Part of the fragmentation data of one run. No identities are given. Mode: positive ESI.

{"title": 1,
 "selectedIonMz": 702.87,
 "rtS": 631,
 "mzs": [702.86, 700.76, 566.89, 498.90, 494.56, 431.91, 430.91, 401.22, 363.93, 362.92, 346.25, 346.16, 345.16, 289.10, 226.95, 197.05, 158.96, 147.12],
 "intensities": [7, 12, 16, 13, 11, 6, 66, 17, 10, 22, 7, 7, 37, 27, 100, 6, 32, 9]}

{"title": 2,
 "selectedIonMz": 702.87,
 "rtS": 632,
 "mzs": [702.85, 634.88, 566.89, 498.90, 431.92, 430.91, 430.85, 401.95, 401.23, 362.92, 346.17, 345.16, 289.10, 229.97, 226.95, 173.09, 158.96, 147.12],
 "intensities": [8, 10, 18, 25, 15, 91, 8, 8, 9, 40, 17, 33, 26, 11, 100, 9, 48, 13]}

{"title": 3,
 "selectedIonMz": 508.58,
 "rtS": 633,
 "mzs": [508.58, 508.48, 506.57, 506.52, 505.55, 503.67, 492.55, 439.15, 435.38, 371.16, 363.94, 308.29, 301.17, 271.29, 270.32, 256.30, 226.95, 116.05],
 "intensities": [100, 4, 7, 3, 3, 3, 5, 4, 3, 6, 3, 2, 3, 3, 4, 5, 6, 3]}

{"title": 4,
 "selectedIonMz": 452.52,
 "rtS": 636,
 "mzs": [452.80, 452.52, 452.29, 450.45, 449.20, 432.13, 371.16, 338.82, 268.30, 261.02, 252.88, 228.27, 226.96, 226.25, 216.99, 163.07, 142.94, 135.01],
 "intensities": [8, 100, 9, 7, 7, 8, 8, 8, 8, 11, 7, 7, 11, 7, 7, 8, 8, 9]}

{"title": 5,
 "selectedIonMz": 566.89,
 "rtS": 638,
 "mzs": [566.89, 566.62, 566.58, 565.35, 564.60, 533.32, 520.57, 498.90, 432.91, 430.91, 363.93, 362.93, 294.94, 284.29, 282.31, 228.95, 226.95, 158.96],
 "intensities": [6, 17, 7, 5, 9, 5, 7, 10, 6, 62, 8, 79, 19, 5, 7, 7, 100, 35]}

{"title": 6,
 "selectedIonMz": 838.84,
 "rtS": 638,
 "mzs": [838.82, 838.57, 836.68, 770.85, 703.88, 702.86, 635.98, 634.87, 567.89, 566.89, 498.90, 437.19, 430.91, 362.92, 294.94, 227.95, 226.95, 158.96],
 "intensities": [8, 10, 6, 7, 6, 32, 7, 16, 7, 35, 8, 6, 18, 16, 11, 9, 100, 27]}

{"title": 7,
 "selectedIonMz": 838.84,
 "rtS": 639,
 "mzs": [771.86, 770.85, 703.87, 702.86, 634.87, 568.90, 567.89, 566.89, 498.90, 437.18, 431.91, 430.91, 363.93, 362.92, 338.00, 294.94, 226.95, 158.96],
 "intensities": [8, 24, 7, 42, 35, 9, 11, 50, 20, 7, 7, 61, 7, 28, 7, 16, 100, 8]}

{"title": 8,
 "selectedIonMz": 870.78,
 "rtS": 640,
 "mzs": [870.88, 833.27, 830.27, 702.87, 634.87, 609.73, 594.27, 593.27, 592.28, 566.89, 499.92, 498.90, 459.97, 430.91, 362.93, 327.10, 226.95, 158.96],
 "intensities": [11, 11, 12, 10, 16, 13, 12, 19, 15, 30, 10, 22, 10, 36, 28, 11, 100, 24]}

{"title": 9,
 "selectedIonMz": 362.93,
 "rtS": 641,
 "mzs": [363.20, 363.16, 361.23, 361.15, 361.01, 360.32, 298.23, 228.95, 227.40, 227.03, 227.00, 226.95, 158.96, 112.74, 90.98],
 "intensities": [5, 5, 5, 5, 4, 5, 4, 5, 4, 4, 4, 100, 65, 5, 5]}

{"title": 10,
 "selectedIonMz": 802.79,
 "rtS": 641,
 "mzs": [734.67, 702.85, 658.03, 635.92, 634.87, 566.89, 522.57, 498.90, 430.91, 362.93, 352.89, 294.94, 244.95, 226.95, 226.81, 184.89, 174.94, 158.96],
 "intensities": [9, 12, 9, 9, 15, 17, 9, 37, 53, 19, 12, 12, 8, 100, 10, 10, 8, 22]}

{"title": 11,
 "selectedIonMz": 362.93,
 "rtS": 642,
 "mzs": [363.28, 363.17, 361.33, 361.24, 360.33, 327.29, 322.20, 227.95, 226.95, 173.35, 158.96, 90.98],
 "intensities": [4, 5, 4, 4, 7, 4, 4, 5, 100, 4, 89, 8]}

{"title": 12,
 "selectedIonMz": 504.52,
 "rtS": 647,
 "mzs": [504.52, 504.30, 502.51, 502.34, 501.52, 501.33, 500.51, 463.52, 389.85, 388.85, 371.17, 178.99],
 "intensities": [100, 32, 38, 39, 45, 28, 27, 40, 21, 27, 21, 37]}

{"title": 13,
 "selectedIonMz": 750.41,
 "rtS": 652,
 "mzs": [747.87, 746.85, 712.39, 711.38, 710.38, 709.38, 693.35, 226.96],
 "intensities": [4, 6, 25, 47, 42, 100, 8, 10]}

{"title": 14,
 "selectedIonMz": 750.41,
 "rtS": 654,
 "mzs": [750.52, 750.48, 750.41, 713.38, 712.39, 711.38, 710.39, 709.38, 695.35, 226.95, 158.96],
 "intensities": [4, 5, 5, 5, 22, 41, 33, 100, 5, 5, 4]}

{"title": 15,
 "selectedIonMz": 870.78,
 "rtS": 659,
 "mzs": [867.57, 838.83, 702.86, 634.89, 634.85, 594.29, 593.27, 566.89, 533.29, 515.85, 432.91, 430.91, 362.93, 362.74, 227.96, 226.95, 196.99, 158.96],
 "intensities": [9, 9, 10, 16, 14, 14, 26, 11, 11, 8, 12, 20, 24, 10, 10, 100, 10, 13]}

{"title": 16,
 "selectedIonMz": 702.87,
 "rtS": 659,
 "mzs": [635.88, 633.49, 567.89, 566.89, 515.35, 500.92, 500.77, 498.90, 431.91, 430.91, 362.92, 345.15, 294.94, 289.10, 229.09, 226.95, 163.00, 158.96],
 "intensities": [10, 7, 10, 25, 7, 6, 6, 42, 12, 91, 31, 6, 19, 10, 6, 100, 7, 25]}

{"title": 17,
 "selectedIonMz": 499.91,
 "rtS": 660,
 "mzs": [497.82, 497.57, 496.57, 482.53, 430.92, 363.91, 362.92, 297.02, 294.94, 227.96, 226.95, 217.92, 158.96],
 "intensities": [4, 11, 21, 5, 8, 6, 14, 5, 4, 10, 100, 6, 13]}

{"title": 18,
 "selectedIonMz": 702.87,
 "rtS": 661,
 "mzs": [568.92, 567.89, 566.89, 498.91, 494.58, 430.91, 398.67, 372.17, 362.93, 348.08, 294.94, 228.95, 227.96, 226.95, 205.16, 189.17, 158.96, 145.89],
 "intensities": [9, 15, 22, 29, 10, 100, 11, 11, 55, 13, 11, 12, 9, 97, 10, 9, 50, 9]}

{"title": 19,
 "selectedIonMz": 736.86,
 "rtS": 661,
 "mzs": [734.53, 566.89, 523.61, 522.59, 496.93, 494.57, 454.27, 430.91, 362.93, 350.40, 294.95, 227.95, 226.95, 226.72, 206.06, 202.14, 183.20, 158.96],
 "intensities": [14, 26, 15, 14, 12, 14, 11, 55, 21, 11, 11, 10, 100, 10, 10, 10, 10, 26]}

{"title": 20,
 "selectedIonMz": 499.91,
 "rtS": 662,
 "mzs": [498.40, 497.58, 496.57, 430.91, 362.93, 297.00, 294.94, 226.95, 193.08, 184.89, 158.96, 132.12, 46.58],
 "intensities": [5, 16, 16, 8, 18, 5, 4, 100, 5, 7, 10, 4, 5]}

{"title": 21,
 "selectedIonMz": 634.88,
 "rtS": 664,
 "mzs": [634.89, 634.71, 565.35, 536.57, 498.90, 432.92, 431.92, 430.91, 370.98, 363.93, 363.02, 362.93, 294.94, 230.94, 226.95, 199.92, 160.97, 158.97],
 "intensities": [15, 16, 8, 16, 13, 10, 10, 79, 8, 12, 8, 81, 15, 8, 100, 9, 8, 59]}

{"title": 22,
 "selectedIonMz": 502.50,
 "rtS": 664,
 "mzs": [502.50, 502.34, 500.52, 499.37, 484.97, 434.88, 388.85, 371.17, 363.93, 362.93, 320.86, 227.96, 226.95, 184.89, 172.12, 146.11],
 "intensities": [100, 8, 47, 8, 11, 8, 7, 12, 9, 7, 11, 29, 31, 12, 9, 8]}

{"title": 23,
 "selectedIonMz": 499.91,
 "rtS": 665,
 "mzs": [498.30, 497.58, 497.35, 496.57, 456.09, 363.94, 362.92, 348.77, 294.94, 292.97, 243.29, 227.96, 226.95, 205.12, 184.89, 158.96, 116.05, 52.70],
 "intensities": [5, 24, 5, 31, 5, 8, 16, 6, 14, 5, 4, 6, 100, 5, 4, 26, 5, 5]}

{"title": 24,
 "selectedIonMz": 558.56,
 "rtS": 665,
 "mzs": [558.56, 558.38, 555.85, 555.60, 526.84, 514.50, 450.51, 420.88, 362.94, 352.90, 325.85, 298.93, 227.26, 226.96, 174.96],
 "intensities": [100, 3, 5, 4, 4, 4, 4, 4, 7, 7, 4, 5, 4, 8, 5]}

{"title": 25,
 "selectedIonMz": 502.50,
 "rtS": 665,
 "mzs": [502.70, 502.50, 502.36, 500.52, 363.93, 362.93, 333.05, 301.18, 299.13, 295.94, 252.87, 232.90, 230.97, 227.95, 226.96, 184.89, 173.14, 158.96],
 "intensities": [10, 100, 10, 22, 14, 8, 10, 9, 8, 8, 8, 9, 8, 13, 36, 8, 8, 11]}

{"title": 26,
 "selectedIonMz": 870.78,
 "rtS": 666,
 "mzs": [870.89, 830.29, 702.86, 634.90, 634.86, 593.28, 567.90, 566.89, 563.78, 498.90, 493.02, 430.91, 377.24, 363.94, 362.93, 227.96, 226.95, 158.96],
 "intensities": [14, 10, 11, 11, 8, 16, 8, 21, 8, 9, 8, 23, 9, 13, 18, 9, 100, 26]}

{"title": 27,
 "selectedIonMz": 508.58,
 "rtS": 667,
 "mzs": [508.58, 506.56, 506.35, 505.51, 503.72, 464.53, 439.23, 284.33, 270.31, 269.29, 268.29, 257.30, 256.32, 256.29, 240.26, 188.10, 160.97, 102.09],
 "intensities": [100, 6, 4, 4, 3, 5, 3, 4, 5, 4, 3, 3, 3, 3, 3, 3, 2, 3]}

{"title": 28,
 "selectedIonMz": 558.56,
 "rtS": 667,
 "mzs": [558.56, 555.84, 555.32, 501.38, 479.00, 439.83, 425.89, 358.13, 352.91, 344.85, 317.13, 293.19, 287.08, 285.13, 264.13, 216.92, 162.94, 136.00],
 "intensities": [100, 7, 7, 7, 9, 7, 7, 8, 7, 6, 8, 8, 6, 10, 7, 9, 7, 7]}

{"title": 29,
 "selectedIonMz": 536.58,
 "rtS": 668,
 "mzs": [536.67, 536.57, 536.42, 534.55, 473.11, 471.81, 431.75, 370.73, 364.95, 357.03, 340.36, 310.30, 285.30, 284.29, 283.77, 274.07, 230.92, 58.67],
 "intensities": [3, 100, 2, 3, 3, 3, 3, 3, 2, 2, 2, 2, 3, 11, 3, 2, 4, 4]}

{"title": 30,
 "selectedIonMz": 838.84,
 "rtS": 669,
 "mzs": [838.84, 838.61, 836.91, 771.87, 770.86, 702.86, 634.87, 567.90, 566.89, 498.90, 430.91, 362.93, 295.93, 294.99, 294.94, 227.95, 226.95, 158.96],
 "intensities": [7, 9, 9, 8, 8, 27, 25, 12, 54, 13, 40, 10, 7, 7, 15, 14, 100, 16]}

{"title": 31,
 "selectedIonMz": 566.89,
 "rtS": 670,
 "mzs": [566.63, 566.59, 564.60, 430.92, 362.92, 360.98, 352.40, 295.94, 294.94, 283.33, 282.31, 254.30, 254.27, 226.95, 158.96, 146.11, 121.58, 67.11],
 "intensities": [18, 9, 14, 57, 93, 8, 8, 9, 18, 8, 10, 12, 9, 100, 61, 7, 9, 8]}

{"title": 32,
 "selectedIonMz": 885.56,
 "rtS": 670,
 "mzs": [885.55, 825.52, 774.02, 660.89, 607.28, 531.26, 517.25, 515.87, 515.23, 494.81, 448.91, 430.91, 410.44, 372.06, 362.92, 294.94, 226.95, 216.92],
 "intensities": [100, 10, 7, 7, 9, 7, 7, 7, 11, 7, 7, 17, 7, 7, 27, 9, 30, 8]}

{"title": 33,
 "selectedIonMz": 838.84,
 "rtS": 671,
 "mzs": [771.85, 770.85, 702.86, 634.87, 567.88, 566.89, 498.93, 477.89, 436.69, 430.91, 362.93, 294.94, 228.96, 226.95, 195.30, 176.03, 159.97, 158.96],
 "intensities": [8, 11, 27, 21, 9, 20, 6, 6, 7, 22, 22, 9, 8, 100, 7, 5, 6, 26]}

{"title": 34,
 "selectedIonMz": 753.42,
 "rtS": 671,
 "mzs": [753.42, 750.51, 712.39, 711.38, 710.38, 710.22, 709.38, 687.45, 686.44, 685.43, 685.35, 480.21, 430.91, 362.93, 227.07, 226.95, 158.96, 94.07],
 "intensities": [25, 10, 31, 70, 43, 10, 75, 15, 69, 100, 10, 10, 8, 13, 9, 20, 11, 9]}

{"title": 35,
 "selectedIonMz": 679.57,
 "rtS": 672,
 "mzs": [679.56, 677.44, 664.45, 663.45, 553.33, 552.32, 551.33, 497.27, 496.27, 495.26, 466.53, 439.20, 383.15, 373.06, 362.93, 327.08, 226.95, 158.97],
 "intensities": [24, 17, 24, 100, 8, 8, 12, 16, 30, 74, 17, 17, 13, 8, 8, 8, 13, 8]}

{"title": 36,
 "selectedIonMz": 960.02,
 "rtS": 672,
 "mzs": [828.83, 702.87, 686.42, 685.43, 515.92, 482.59, 482.52, 481.52, 480.51, 430.91, 401.24, 397.21, 378.91, 295.17, 294.94, 287.09, 226.95, 158.96],
 "intensities": [11, 7, 12, 12, 7, 8, 12, 34, 100, 11, 7, 7, 8, 11, 13, 9, 57, 28]}

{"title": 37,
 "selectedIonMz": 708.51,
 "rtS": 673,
 "mzs": [708.51, 705.47, 665.47, 664.45, 663.46, 607.39, 553.34, 552.33, 551.33, 497.27, 496.27, 495.27, 491.85, 440.20, 439.20, 362.93, 341.25, 226.95],
 "intensities": [100, 10, 10, 18, 60, 15, 9, 24, 57, 13, 30, 99, 9, 12, 37, 11, 11, 16]}

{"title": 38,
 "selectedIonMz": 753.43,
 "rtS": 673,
 "mzs": [753.44, 750.50, 713.38, 712.38, 711.38, 710.38, 709.38, 694.36, 688.44, 687.45, 686.44, 685.44, 683.44, 526.85, 430.91, 367.13, 356.90, 226.95],
 "intensities": [12, 5, 9, 12, 26, 19, 21, 6, 7, 26, 77, 100, 5, 5, 5, 5, 5, 13]}

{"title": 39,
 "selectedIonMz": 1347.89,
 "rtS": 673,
 "mzs": [1347.88, 687.44, 686.44, 685.44, 226.95],
 "intensities": [7, 12, 58, 100, 9]}

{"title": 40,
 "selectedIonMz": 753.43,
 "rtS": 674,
 "mzs": [753.42, 713.39, 712.38, 711.37, 710.38, 709.38, 688.45, 687.44, 686.44, 685.58, 685.43, 226.95, 158.96],
 "intensities": [21, 6, 7, 12, 21, 29, 5, 13, 57, 4, 100, 7, 6]}

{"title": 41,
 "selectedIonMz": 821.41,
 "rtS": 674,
 "mzs": [821.58, 703.45, 688.43, 687.43, 686.43, 685.43, 573.16, 496.06, 430.90, 346.90, 340.96, 294.94, 227.95, 226.95, 161.11, 160.13, 158.96, 157.09],
 "intensities": [6, 10, 13, 23, 56, 100, 6, 7, 12, 6, 6, 6, 7, 26, 20, 9, 14, 7]}

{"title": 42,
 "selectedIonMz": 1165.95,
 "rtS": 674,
 "mzs": [1165.92, 1027.86, 966.28, 747.97, 727.46, 687.44, 686.44, 685.43, 508.57, 499.91, 498.90, 430.91, 369.18, 363.94, 362.93, 226.95, 158.97, 132.44],
 "intensities": [11, 8, 8, 8, 7, 14, 44, 100, 13, 10, 10, 11, 8, 12, 8, 16, 11, 9]}

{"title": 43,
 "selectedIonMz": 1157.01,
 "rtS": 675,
 "mzs": [1156.99, 991.81, 685.43, 566.89, 551.32, 498.90, 496.57, 495.57, 495.44, 494.56, 447.88, 430.91, 362.93, 294.93, 268.97, 226.95, 159.97, 158.96],
 "intensities": [13, 8, 5, 8, 5, 18, 19, 45, 5, 100, 5, 5, 5, 5, 5, 11, 6, 6]}

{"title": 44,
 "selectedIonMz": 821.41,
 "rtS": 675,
 "mzs": [687.43, 686.44, 685.43, 542.91, 489.33, 488.34, 462.74, 430.91, 415.15, 362.93, 298.96, 294.97, 226.95, 198.96, 164.14, 163.12, 162.11, 158.96],
 "intensities": [13, 31, 100, 10, 9, 9, 8, 10, 8, 16, 9, 8, 25, 11, 10, 14, 12, 12]}

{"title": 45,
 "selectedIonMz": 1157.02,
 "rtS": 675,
 "mzs": [1157.01, 1156.97, 1155.16, 1104.77, 1071.79, 924.21, 788.64, 686.44, 685.44, 610.41, 498.91, 496.56, 495.57, 494.56, 447.90, 362.92, 311.92, 226.95],
 "intensities": [8, 6, 5, 5, 5, 5, 5, 6, 7, 5, 11, 9, 47, 100, 6, 5, 5, 14]}

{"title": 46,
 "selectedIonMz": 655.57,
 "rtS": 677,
 "mzs": [655.56, 634.86, 634.66, 623.88, 622.41, 566.89, 542.00, 498.90, 488.87, 362.92, 360.26, 311.92, 303.18, 283.32, 247.91, 226.95, 216.93, 158.96],
 "intensities": [100, 6, 6, 6, 5, 5, 6, 5, 6, 7, 6, 6, 6, 5, 5, 14, 6, 9]}

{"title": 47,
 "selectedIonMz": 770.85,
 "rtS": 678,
 "mzs": [702.85, 634.87, 566.89, 499.90, 498.90, 495.28, 474.07, 431.91, 430.91, 417.00, 362.93, 326.91, 235.13, 226.95, 226.91, 216.92, 158.96, 127.13],
 "intensities": [12, 13, 64, 17, 71, 8, 10, 13, 69, 11, 54, 9, 11, 100, 10, 9, 36, 9]}

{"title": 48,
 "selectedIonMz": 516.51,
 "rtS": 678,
 "mzs": [516.80, 516.65, 516.51, 516.35, 516.23, 514.52, 514.49, 513.41, 379.91, 378.90, 277.17, 262.91, 246.67, 243.94, 243.78, 242.93, 226.95, 158.96],
 "intensities": [13, 7, 100, 13, 9, 14, 6, 8, 9, 5, 8, 9, 8, 9, 10, 8, 11, 15]}

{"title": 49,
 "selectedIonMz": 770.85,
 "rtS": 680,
 "mzs": [770.84, 704.90, 702.85, 634.87, 568.88, 566.89, 499.90, 498.90, 431.93, 430.91, 362.92, 243.29, 231.09, 228.97, 226.95, 159.97, 158.97, 102.83],
 "intensities": [8, 5, 9, 16, 7, 33, 11, 32, 6, 24, 10, 5, 6, 6, 100, 6, 30, 5]}

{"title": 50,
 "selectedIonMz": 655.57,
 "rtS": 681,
 "mzs": [655.56, 652.69, 652.42, 612.42, 559.56, 558.56, 542.89, 515.90, 492.54, 455.96, 447.90, 377.26, 375.26, 362.92, 226.95, 158.96, 132.99, 122.10],
 "intensities": [100, 2, 1, 1, 1, 1, 1, 1, 1, 1, 2, 2, 2, 1, 5, 2, 1, 1]}

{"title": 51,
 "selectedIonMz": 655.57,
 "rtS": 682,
 "mzs": [655.56, 655.46, 655.40, 655.33, 653.57, 605.98, 558.55, 520.87, 453.16, 375.25, 362.93, 359.26, 330.19, 301.31, 226.95, 135.12, 122.10, 122.06],
 "intensities": [100, 1, 1, 1, 1, 1, 1, 1, 1, 1, 1, 1, 1, 1, 4, 1, 1, 1]}

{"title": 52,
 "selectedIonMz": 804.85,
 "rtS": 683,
 "mzs": [802.73, 702.86, 634.87, 600.25, 566.89, 502.92, 498.90, 430.91, 363.92, 362.93, 265.97, 242.93, 226.95, 158.97, 151.52, 147.12, 146.12, 122.95],
 "intensities": [8, 11, 19, 11, 12, 9, 13, 19, 8, 28, 15, 10, 35, 13, 9, 9, 100, 9]}

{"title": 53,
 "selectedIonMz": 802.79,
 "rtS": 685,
 "mzs": [800.70, 770.88, 770.83, 647.47, 566.90, 498.90, 431.91, 430.91, 416.32, 365.07, 362.92, 301.21, 252.16, 226.95, 190.14, 158.96, 136.11, 122.08],
 "intensities": [10, 11, 20, 10, 24, 13, 10, 15, 10, 11, 34, 10, 10, 100, 10, 25, 13, 10]}

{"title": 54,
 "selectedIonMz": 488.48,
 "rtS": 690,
 "mzs": [488.82, 488.48, 488.33, 486.50, 485.34, 454.81, 454.30, 449.07, 429.89, 362.91, 352.81, 321.01, 298.92, 256.29, 226.95, 216.92, 135.05, 90.98],
 "intensities": [18, 100, 25, 16, 24, 9, 9, 11, 13, 11, 11, 9, 11, 9, 43, 17, 10, 11]}

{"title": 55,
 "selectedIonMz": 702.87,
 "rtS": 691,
 "mzs": [634.87, 567.96, 566.99, 566.88, 499.91, 498.90, 431.92, 430.98, 430.91, 362.93, 328.01, 319.11, 298.92, 294.94, 243.81, 228.97, 226.95, 158.97],
 "intensities": [12, 7, 6, 20, 14, 37, 13, 8, 100, 30, 7, 6, 7, 11, 9, 7, 90, 35]}

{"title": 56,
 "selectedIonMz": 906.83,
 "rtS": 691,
 "mzs": [906.83, 838.85, 770.86, 702.86, 661.30, 635.87, 634.88, 608.29, 575.27, 566.88, 498.91, 430.91, 362.92, 294.94, 228.96, 226.95, 158.96, 87.78],
 "intensities": [8, 6, 14, 30, 6, 7, 16, 6, 7, 13, 16, 9, 23, 9, 12, 100, 10, 6]}

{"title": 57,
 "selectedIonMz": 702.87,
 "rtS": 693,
 "mzs": [702.86, 702.68, 702.51, 634.86, 566.89, 523.58, 521.31, 498.95, 498.90, 472.11, 466.52, 430.91, 362.93, 318.87, 294.93, 226.95, 158.96, 122.10],
 "intensities": [6, 6, 5, 15, 14, 5, 5, 8, 25, 5, 6, 52, 26, 6, 7, 100, 36, 5]}

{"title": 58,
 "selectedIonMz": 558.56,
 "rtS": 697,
 "mzs": [558.56, 556.53, 526.34, 520.57, 517.51, 516.52, 502.90, 433.18, 421.88, 420.88, 412.92, 410.86, 355.06, 352.90, 275.49, 226.95, 158.96, 126.51],
 "intensities": [100, 6, 7, 7, 6, 7, 9, 7, 7, 7, 7, 7, 7, 6, 7, 25, 7, 7]}

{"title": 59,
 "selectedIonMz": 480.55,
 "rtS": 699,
 "mzs": [480.62, 480.55, 480.52, 480.46, 480.37, 478.52, 477.48, 475.55, 439.13, 414.98, 352.89, 290.90, 284.29, 282.17, 268.30, 256.27, 228.23, 226.95],
 "intensities": [13, 100, 80, 8, 8, 9, 7, 7, 10, 7, 7, 7, 12, 8, 8, 7, 14, 8]}

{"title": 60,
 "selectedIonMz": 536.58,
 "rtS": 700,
 "mzs": [536.58, 534.82, 533.33, 504.31, 482.55, 466.32, 448.38, 366.15, 298.92, 288.24, 282.32, 270.32, 266.28, 256.26, 226.95, 200.95, 158.97, 100.08],
 "intensities": [100, 3, 5, 3, 3, 3, 3, 3, 3, 3, 4, 3, 3, 5, 8, 3, 3, 3]}

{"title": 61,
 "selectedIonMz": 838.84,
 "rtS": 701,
 "mzs": [770.85, 703.87, 702.86, 635.89, 634.87, 567.89, 566.89, 499.89, 498.90, 432.90, 431.92, 430.91, 362.93, 294.94, 266.96, 227.95, 226.95, 158.96],
 "intensities": [17, 8, 46, 6, 34, 7, 50, 6, 20, 6, 6, 39, 24, 15, 5, 8, 100, 21]}

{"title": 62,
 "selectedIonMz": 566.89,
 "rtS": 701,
 "mzs": [566.62, 564.60, 498.90, 431.91, 430.91, 363.93, 362.92, 296.96, 294.93, 284.30, 268.30, 256.26, 227.95, 226.95, 186.12, 159.01, 158.96, 126.43],
 "intensities": [15, 21, 7, 13, 33, 13, 63, 7, 20, 8, 10, 11, 7, 100, 7, 7, 56, 7]}

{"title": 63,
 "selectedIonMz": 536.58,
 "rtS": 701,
 "mzs": [536.58, 534.59, 533.33, 493.14, 456.88, 378.89, 366.90, 360.94, 318.91, 285.30, 284.30, 269.31, 268.30, 249.91, 168.64, 159.98, 158.97, 65.50],
 "intensities": [100, 13, 8, 6, 4, 5, 4, 5, 5, 8, 23, 8, 5, 5, 5, 4, 5, 4]}

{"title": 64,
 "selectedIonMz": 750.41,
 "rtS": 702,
 "mzs": [750.58, 748.91, 748.86, 747.84, 712.38, 711.37, 710.38, 709.38, 693.35, 566.89, 387.21, 336.99, 320.86, 275.93, 226.95, 208.14, 158.96, 120.99],
 "intensities": [9, 7, 7, 11, 16, 71, 34, 100, 10, 7, 7, 8, 9, 7, 17, 7, 21, 8]}

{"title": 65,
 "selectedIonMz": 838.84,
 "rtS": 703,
 "mzs": [838.84, 770.84, 703.87, 702.86, 635.87, 634.88, 632.89, 567.90, 566.89, 510.52, 498.90, 431.92, 430.91, 362.93, 294.94, 226.95, 158.96, 140.44],
 "intensities": [6, 11, 8, 20, 7, 11, 5, 7, 21, 5, 10, 6, 37, 20, 10, 100, 17, 8]}

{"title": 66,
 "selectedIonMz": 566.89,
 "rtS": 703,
 "mzs": [566.63, 566.59, 564.60, 564.56, 563.86, 430.91, 396.43, 364.94, 363.93, 362.93, 294.94, 284.29, 282.32, 256.25, 243.95, 227.95, 226.95, 158.96],
 "intensities": [15, 10, 12, 10, 9, 48, 10, 12, 14, 100, 23, 10, 9, 9, 10, 17, 86, 57]}

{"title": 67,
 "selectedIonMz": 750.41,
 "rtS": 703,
 "mzs": [750.51, 750.41, 746.85, 713.38, 712.39, 711.38, 710.38, 709.38, 696.34, 695.35, 693.34, 515.90, 446.90, 430.91, 226.95, 158.99, 158.96],
 "intensities": [5, 5, 5, 9, 30, 56, 48, 100, 6, 7, 8, 4, 6, 5, 19, 4, 6]}

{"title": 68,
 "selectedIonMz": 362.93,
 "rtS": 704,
 "mzs": [363.25, 360.99, 295.02, 226.95, 222.46, 210.97, 205.15, 158.99, 158.97, 156.99, 131.74, 126.98, 98.01, 91.00, 90.98, 77.05, 62.48, 53.34],
 "intensities": [8, 4, 4, 100, 6, 4, 5, 5, 75, 5, 5, 6, 4, 4, 6, 6, 6, 4]}

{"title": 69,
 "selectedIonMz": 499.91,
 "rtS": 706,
 "mzs": [498.30, 497.57, 496.57, 364.93, 362.93, 294.94, 227.95, 226.95, 175.77, 160.97, 158.97],
 "intensities": [7, 9, 6, 5, 20, 6, 4, 100, 4, 4, 11]}

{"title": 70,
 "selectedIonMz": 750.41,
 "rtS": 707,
 "mzs": [713.38, 712.38, 711.38, 710.39, 709.38],
 "intensities": [4, 21, 52, 50, 100]}

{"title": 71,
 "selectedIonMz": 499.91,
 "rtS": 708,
 "mzs": [497.58, 496.57, 430.91, 363.92, 362.93, 272.32, 228.96, 227.95, 226.95, 158.96],
 "intensities": [6, 11, 7, 6, 23, 7, 6, 10, 100, 18]}

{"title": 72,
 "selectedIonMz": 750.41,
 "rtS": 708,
 "mzs": [713.39, 712.38, 711.38, 710.39, 709.38],
 "intensities": [4, 19, 51, 40, 100]}

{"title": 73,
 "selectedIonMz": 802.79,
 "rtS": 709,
 "mzs": [702.88, 566.88, 498.89, 431.92, 430.91, 363.93, 362.92, 318.69, 308.18, 294.94, 279.17, 261.08, 227.95, 226.95, 225.80, 159.97, 158.96, 136.12],
 "intensities": [11, 15, 14, 13, 47, 8, 20, 9, 9, 14, 8, 8, 8, 100, 8, 9, 23, 9]}

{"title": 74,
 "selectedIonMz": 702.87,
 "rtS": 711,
 "mzs": [566.89, 498.90, 431.91, 430.91, 417.20, 402.23, 401.22, 362.93, 361.14, 348.08, 346.16, 345.16, 305.08, 289.10, 226.95, 189.17, 158.96, 147.12],
 "intensities": [19, 23, 8, 100, 8, 9, 19, 37, 12, 10, 14, 38, 12, 23, 84, 8, 48, 15]}

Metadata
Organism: Cyanobacteria
MS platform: maXis
Preparation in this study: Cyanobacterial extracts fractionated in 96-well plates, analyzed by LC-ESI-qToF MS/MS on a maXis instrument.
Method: LC-ESI-qToF MS/MS, maXis
Project: Cyanobacteria
